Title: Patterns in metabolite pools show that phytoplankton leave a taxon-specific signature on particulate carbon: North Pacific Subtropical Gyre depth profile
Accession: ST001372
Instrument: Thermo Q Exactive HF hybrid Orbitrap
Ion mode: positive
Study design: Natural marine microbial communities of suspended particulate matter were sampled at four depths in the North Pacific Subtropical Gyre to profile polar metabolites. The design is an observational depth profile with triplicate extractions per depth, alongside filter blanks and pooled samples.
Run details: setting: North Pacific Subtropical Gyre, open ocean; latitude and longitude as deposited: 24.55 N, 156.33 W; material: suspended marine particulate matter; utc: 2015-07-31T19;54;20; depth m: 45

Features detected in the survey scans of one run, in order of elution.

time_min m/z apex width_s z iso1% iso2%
9.78 293.211 1.2e5 3 1 22 -
9.78 315.196 8.2e4 3 1 22 -
9.78 317.212 4.6e4 4 - - -
9.79 95.050 1.2e5 3 - - -
9.79 433.259 6.1e4 3 1 25 -
9.81 156.991 1.4e5 14 - - -
9.81 295.191 1.3e5 3 1 17 -
9.81 291.253 5.6e4 3 - - -
9.81 313.235 5.1e4 3 - - -
9.81 308.280 4.9e4 3 - - -
9.81 299.035 4.6e4 4 - - -
9.84 275.201 5.3e4 8 1 20 -
9.84 199.988 5.2e5 6 - - -
9.84 403.248 5.4e4 3 1 25 -
9.84 359.222 4.1e4 3 - - -
9.85 204.139 1.4e5 3 1 14 -
9.85 95.050 1.3e5 3 - - -
9.85 289.180 9.5e4 3 1 23 -
9.85 147.031 6.3e4 344 - - -
9.86 94.547 7.5e4 11 - - -
9.87 267.172 1.9e5 3 1 12 -
9.89 200.201 1.4e5 3 1 14 -
9.89 188.564 7.6e4 12 - - -
9.91 431.243 7.4e4 5 1 31 -
9.91 199.988 6.0e5 4 - - -
9.91 111.021 3.2e5 32 - - -
9.91 94.547 7.7e4 7 - - -
9.91 131.035 6.5e4 4 - - -
9.91 313.180 5.5e4 5 - - -
9.91 170.470 4.7e4 2 - - -
9.92 95.050 1.1e5 10 - - -
9.94 216.095 4.5e4 28 - - -
9.95 249.185 4.8e4 4 - - -
9.96 295.191 4.4e5 3 1 18 -
9.96 277.180 2.7e5 3 1 16 -
9.96 372.275 2.3e5 2 1 23 -
9.96 327.217 9.7e4 3 1 20 24
9.96 349.199 9.2e4 3 1 26 -
9.96 370.259 4.3e4 3 - - -
9.96 419.243 5.8e4 3 - - -
9.97 274.036 6.1e4 5 - - -
9.98 94.546 8.1e4 4 - - -
10.00 123.046 1.0e5 42 - - -
10.01 127.039 1.4e5 2 - - -
10.01 141.047 8.5e4 2 - - -
10.01 111.044 4.4e4 2 - - -
10.01 315.196 5.4e5 3 1 21 2
10.01 331.204 4.9e4 3 1 23 27
10.02 291.196 7.6e4 3 1 22 -
10.03 431.243 1.0e5 3 1 25 -
10.03 614.412 4.7e4 5 1 32 -
10.04 401.233 1.8e5 3 1 24 -
10.04 373.238 6.2e4 3 1 29 -
10.04 455.241 5.4e4 3 1 28 -
10.04 305.633 4.7e4 3 2 30 -
10.05 297.646 8.3e4 2 2 34 -
10.05 277.133 5.6e4 3 2 32 -
10.05 131.035 5.6e4 6 - - -
10.06 279.159 1.2e5 4 1 18 -
10.07 94.546 1.1e5 10 - - -
10.07 306.248 6.0e4 3 1 21 -
10.08 95.050 1.4e5 5 - - -
10.09 301.217 5.3e4 3 - - -
10.10 110.522 6.2e5 514 - - -
10.10 199.988 5.9e5 14 - - -
10.10 109.522 5.9e5 458 - - -
10.10 269.211 3.0e5 3 1 17 -
10.10 155.107 6.9e4 3 - - -
10.10 251.201 5.9e4 3 - - -
10.10 223.206 5.2e4 3 - - -
10.11 156.991 1.3e5 5 - - -
10.12 255.232 7.3e4 5 1 17 -
10.12 349.214 4.1e4 3 - - -
10.14 349.274 8.3e4 3 1 25 -
10.15 197.020 7.1e4 355 - - -
10.15 299.201 4.4e4 3 1 22 -
10.15 95.050 9.6e4 3 - - -
10.15 259.165 5.6e4 3 - - -
10.16 94.547 7.9e4 7 - - -
10.16 398.227 4.9e4 3 - - -
10.16 131.035 4.6e4 2 - - -
10.17 156.991 1.3e5 8 - - -
10.17 95.050 9.1e4 2 - - -
10.18 94.546 8.8e4 5 - - -
10.18 450.286 7.0e4 3 1 30 -
10.18 131.035 6.0e4 3 - - -
10.18 355.227 5.3e4 3 - - -
10.18 478.317 4.7e4 3 - - -
10.19 141.047 3.1e5 1 - - -
10.19 347.220 2.4e5 3 1 23 20
10.19 111.044 2.3e5 1 - - -
10.19 127.050 1.4e5 2 - - -
10.19 289.216 1.2e5 3 1 16 -
10.19 126.055 1.1e5 2 - - -
10.19 214.253 7.3e4 3 1 16 -
10.19 123.056 7.1e4 1 - - -
10.19 110.060 6.6e4 1 - - -
10.19 99.045 6.2e4 2 - - -
10.19 223.122 5.1e4 3 - - -
10.19 98.061 4.6e4 1 - - -
10.19 128.071 4.4e4 1 - - -
10.19 253.144 4.3e4 3 - - -
10.20 307.227 5.8e5 3 1 19 -
10.20 370.296 3.5e5 3 1 22 -
10.20 331.246 7.8e4 3 1 22 -
10.20 131.034 5.4e4 2 - - -
10.23 277.180 3.5e5 3 1 17 -
10.23 221.117 6.7e4 3 - - -
10.23 349.274 6.6e4 3 - - -
10.23 95.050 9.7e4 3 - - -
10.23 131.035 6.0e4 5 - - -
10.24 94.546 8.0e4 4 - - -
10.25 415.248 1.6e5 3 1 29 -
10.25 277.133 8.2e4 2 2 22 -
10.25 306.248 8.1e4 3 1 22 -
10.25 297.646 1.0e5 3 2 26 -
10.25 285.119 7.8e4 3 2 31 -
10.25 455.241 7.4e4 3 1 25 -
10.26 301.216 9.5e4 3 1 21 -
10.27 399.251 2.8e5 3 1 18 -
10.28 94.547 8.0e4 6 - - -
10.30 322.296 1.6e5 3 1 18 -
10.30 95.050 8.2e4 3 - - -
10.30 116.053 7.2e4 4 - - -
10.30 327.251 1.9e5 3 1 18 -
10.30 305.269 1.6e5 3 1 17 -
10.30 261.243 1.5e5 3 1 16 -
10.30 156.991 1.4e5 1 - - -
10.30 297.059 1.3e5 4 1 12 17
10.30 283.225 7.6e4 3 1 21 -
10.30 311.277 7.4e4 3 - - -
10.30 267.251 7.0e4 3 - - -
10.30 350.327 4.4e4 3 - - -
10.31 199.988 5.9e5 5 - - -
10.31 131.534 2.8e5 522 - - -
10.31 94.546 8.6e4 6 - - -
10.31 131.035 5.3e4 2 - - -
10.31 308.230 5.0e4 3 - - -
10.33 349.163 9.4e4 3 1 21 -
10.33 163.076 8.3e4 3 - - -
10.33 365.136 4.4e4 3 - - -
10.34 199.988 5.7e5 2 - - -
10.35 306.248 1.4e5 5 1 21 -
10.36 301.216 6.0e4 3 1 32 -
10.36 293.211 4.8e4 5 - - -
10.38 672.454 4.6e4 5 1 34 -
10.39 271.227 2.2e5 4 1 16 -
10.39 195.020 1.0e5 330 - - -
10.39 293.175 8.2e4 3 - - -
10.40 433.259 1.4e5 3 1 25 -
10.40 415.248 1.3e5 3 1 29 -
10.40 450.285 1.1e5 2 1 27 -
10.40 127.039 9.9e4 2 - - -
10.40 95.050 9.3e4 6 - - -
10.40 111.044 4.1e4 2 - - -
10.40 136.062 4.4e5 2 1 5 -
10.40 141.047 1.0e5 2 - - -
10.40 131.035 6.4e4 5 - - -
10.42 199.988 4.4e5 4 - - -
10.44 94.546 9.0e4 9 - - -
10.45 219.174 4.6e5 3 1 15 -
10.45 249.185 4.2e5 3 1 16 -
10.45 199.988 4.2e5 2 - - -
10.45 95.050 8.7e4 7 - - -
10.45 221.117 3.9e4 3 - - -
10.47 156.991 1.2e5 18 - - -
10.52 341.230 4.1e4 8 - - -
10.53 317.211 1.3e5 3 1 24 -
10.53 216.096 4.6e4 34 - - -
10.53 336.275 4.1e4 8 - - -
10.54 194.118 4.5e5 704 - - -
10.54 327.078 2.6e5 3 1 19 -
10.54 95.050 1.0e5 3 - - -
10.56 94.546 8.9e4 12 - - -
10.56 118.069 6.0e4 308 - - -
10.56 111.021 2.9e5 71 - - -
10.56 132.531 1.2e5 427 - - -
10.56 188.564 8.0e4 31 - - -
10.56 424.364 4.5e4 3 - - -
10.57 123.046 9.8e4 3 - - -
10.57 380.337 4.2e4 3 - - -
10.59 95.050 9.4e4 4 - - -
10.59 141.047 9.9e4 1 - - -
10.60 269.248 7.0e4 3 1 18 -
10.60 321.243 4.4e5 3 1 19 -
10.61 188.564 7.5e4 34 - - -
10.63 199.988 3.7e5 2 - - -
10.63 131.035 6.8e4 4 - - -
10.65 343.154 2.1e5 7 1 21 -
10.65 349.162 6.1e5 7 1 20 2
10.65 365.136 2.9e5 6 1 21 -
10.65 95.050 8.9e4 2 - - -
10.65 348.162 5.0e4 7 - - -
10.66 163.075 4.0e5 7 1 10 -
10.66 301.141 6.2e4 5 1 22 -
10.66 105.034 5.9e4 7 - - -
10.67 199.988 3.9e5 3 - - -
10.67 388.212 1.3e5 6 1 26 -
10.67 360.181 1.2e5 6 1 21 -
10.67 123.046 1.0e5 11 - - -
